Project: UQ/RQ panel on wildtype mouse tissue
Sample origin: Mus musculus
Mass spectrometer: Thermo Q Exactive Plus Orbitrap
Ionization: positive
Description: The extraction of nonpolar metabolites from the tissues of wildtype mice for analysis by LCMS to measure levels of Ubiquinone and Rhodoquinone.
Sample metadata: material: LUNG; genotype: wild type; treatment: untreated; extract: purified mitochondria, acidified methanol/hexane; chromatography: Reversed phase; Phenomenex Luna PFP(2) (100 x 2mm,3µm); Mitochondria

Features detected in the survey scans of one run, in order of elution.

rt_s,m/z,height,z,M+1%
254,640.548,5.2e4,-,-
254,772.616,5.0e4,-,-
254,810.580,4.9e4,-,-
254,851.624,4.5e4,-,-
254,617.473,4.2e4,-,-
254,731.559,4.1e4,-,-
254,816.648,3.7e4,-,-
254,774.435,3.6e4,-,-
254,649.500,3.4e4,-,-
254,814.638,3.3e4,-,-
254,956.734,3.3e4,-,-
254,860.670,3.3e4,-,-
254,704.512,3.1e4,-,-
254,868.145,3.1e4,-,-
254,643.358,2.9e4,-,-
254,618.481,2.7e4,-,-
254,831.625,2.7e4,-,-
254,639.359,2.6e4,-,-
254,928.700,2.6e4,-,-
254,841.641,2.3e4,-,-
254,815.602,2.3e4,-,-
254,821.612,1.8e4,-,-
254,693.020,1.7e4,-,-
254,926.176,1.5e4,-,-
255,867.656,4.5e4,-,-
255,816.635,4.3e4,-,-
255,852.636,4.3e4,-,-
255,776.582,4.0e4,-,-
255,705.497,3.5e4,-,-
255,710.590,3.3e4,-,-
255,835.588,2.9e4,-,-
255,738.605,2.7e4,-,-
255,989.681,2.2e4,-,-
255,797.528,2.2e4,-,-
255,679.008,2.2e4,-,-
255,945.678,2.0e4,-,-
255,929.667,2.0e4,-,-
255,812.513,1.9e4,-,-
255,951.655,1.9e4,-,-
255,889.646,1.7e4,-,-
255,893.684,1.4e4,-,-
255,837.615,3.0e4,-,-
255,908.683,2.7e4,-,-
255,779.584,2.6e4,-,-
255,713.557,2.5e4,-,-
255,948.713,2.4e4,-,-
255,855.598,2.1e4,-,-
255,992.735,1.9e4,-,-
255,972.726,1.9e4,-,-
255,958.712,1.5e4,-,-
255,970.703,1.3e4,-,-
256,701.401,2.4e4,-,-
256,685.559,2.2e4,-,-
256,826.669,4.1e4,-,-
256,738.495,3.9e4,-,-
256,771.590,3.6e4,-,-
256,839.647,3.5e4,-,-
256,703.556,3.4e4,-,-
256,879.285,3.0e4,1,61
256,881.297,2.8e4,-,-
256,738.634,2.8e4,-,-
256,861.473,2.5e4,-,-
256,870.698,2.3e4,-,-
256,754.619,2.2e4,-,-
256,910.165,1.9e4,-,-
256,929.687,1.9e4,-,-
256,901.642,1.8e4,-,-
257,652.555,4.9e4,-,-
257,868.678,4.5e4,-,-
257,852.123,3.8e4,-,-
257,715.557,3.7e4,-,-
257,846.638,3.6e4,-,-
257,884.687,3.5e4,-,-
257,745.594,3.3e4,-,-
257,844.629,2.9e4,-,-
257,990.667,2.9e4,-,-
257,881.135,2.4e4,2,148
257,861.499,2.3e4,-,-
257,954.714,2.2e4,-,-
257,887.676,2.1e4,-,-
257,903.667,2.1e4,-,-
257,653.573,2.0e4,-,-
257,952.709,1.9e4,-,-
257,862.628,1.7e4,-,-
257,944.691,1.5e4,-,-
258,824.653,4.8e4,-,-
258,885.705,2.1e4,-,-
258,894.682,2.1e4,-,-
258,909.683,4.0e4,-,-
258,630.620,3.3e4,-,-
258,724.480,2.0e4,-,-
258,983.572,1.6e4,-,-
258,961.684,1.4e4,-,-
258,996.724,1.4e4,1,76
259,895.709,2.8e4,-,-
259,797.639,2.6e4,-,-
259,791.552,2.5e4,-,-
259,604.971,2.2e4,-,-
259,980.728,2.0e4,-,-
259,753.629,1.5e4,-,-
259,692.034,5.1e4,-,-
259,616.472,4.9e4,-,-
259,663.014,4.6e4,-,-
259,624.546,4.3e4,1,31
259,796.666,3.3e4,-,-
259,643.413,2.9e4,-,-
259,873.644,2.8e4,-,-
259,939.719,2.6e4,-,-
259,792.548,2.5e4,-,-
259,879.608,2.1e4,-,-
259,739.504,1.9e4,-,-
259,722.625,1.8e4,-,-
259,856.528,1.7e4,-,-
259,861.640,1.7e4,-,-
259,742.060,1.4e4,-,-
259,649.531,1.3e4,-,-
260,649.420,5.5e4,-,-
260,704.522,4.9e4,-,-
260,670.530,4.0e4,-,-
260,935.618,3.7e4,-,-
260,610.521,3.7e4,-,-
260,757.596,3.7e4,-,-
260,680.582,3.3e4,-,-
260,705.512,3.0e4,-,-
260,898.721,2.2e4,-,-
260,984.757,2.1e4,-,-
260,637.551,1.9e4,-,-
260,878.670,1.8e4,-,-
260,722.035,1.4e4,-,-
261,650.548,4.6e4,-,-
261,622.544,4.3e4,-,-
261,830.630,4.0e4,-,-
261,829.612,3.9e4,-,-
261,728.590,3.5e4,-,-
261,669.410,3.4e4,-,-
261,858.666,3.3e4,-,-
261,869.691,3.2e4,-,-
261,820.612,3.1e4,-,-
261,940.744,2.9e4,-,-
261,857.665,2.9e4,-,-
261,759.582,2.8e4,-,-
261,649.545,2.6e4,-,-
261,819.608,2.2e4,-,-
261,941.722,2.2e4,-,-
261,678.578,2.2e4,-,-
261,953.707,2.1e4,-,-
261,867.697,2.0e4,-,-
261,805.603,1.9e4,-,-
261,621.533,1.9e4,-,-
261,676.553,1.9e4,-,-
261,970.748,1.9e4,-,-
261,892.690,1.9e4,-,-
261,989.694,1.9e4,-,-
261,751.063,1.8e4,-,-
261,723.034,1.3e4,-,-
261,638.567,5.3e4,1,44
261,779.094,5.0e4,-,-
261,761.573,4.7e4,-,-
261,602.432,4.0e4,-,-
261,917.687,2.4e4,-,-
261,782.663,2.4e4,-,-
261,809.105,2.4e4,-,-
261,945.710,2.1e4,-,-
261,961.712,1.8e4,-,-
261,840.564,1.8e4,-,-
261,972.741,1.8e4,-,-
261,950.740,1.7e4,-,-
261,891.662,1.7e4,-,-
261,849.627,1.6e4,-,-
262,754.523,4.8e4,-,-
262,896.707,4.4e4,-,-
262,824.669,4.3e4,1,68
262,607.389,4.3e4,-,-
262,631.472,4.3e4,-,-
262,605.458,3.1e4,-,-
262,912.719,3.0e4,-,-
262,902.676,2.9e4,-,-
262,718.543,2.8e4,-,-
262,886.674,2.6e4,-,-
262,810.561,2.6e4,-,-
262,901.669,2.5e4,-,-
262,736.514,2.3e4,-,-
262,632.636,2.0e4,-,-
262,966.737,1.9e4,-,-
262,811.547,1.8e4,-,-
262,780.083,1.5e4,-,-
262,988.692,1.5e4,-,-
263,743.583,3.7e4,-,-
263,746.564,3.7e4,-,-
263,796.539,3.6e4,-,-
263,755.571,3.1e4,-,-
263,872.646,2.4e4,-,-
263,907.642,2.2e4,-,-
263,903.695,2.1e4,-,-
263,693.454,1.9e4,-,-
263,743.070,1.7e4,-,-
263,650.435,1.6e4,-,-
263,948.729,1.5e4,-,-
263,764.570,4.1e4,-,-
263,904.656,3.9e4,1,64
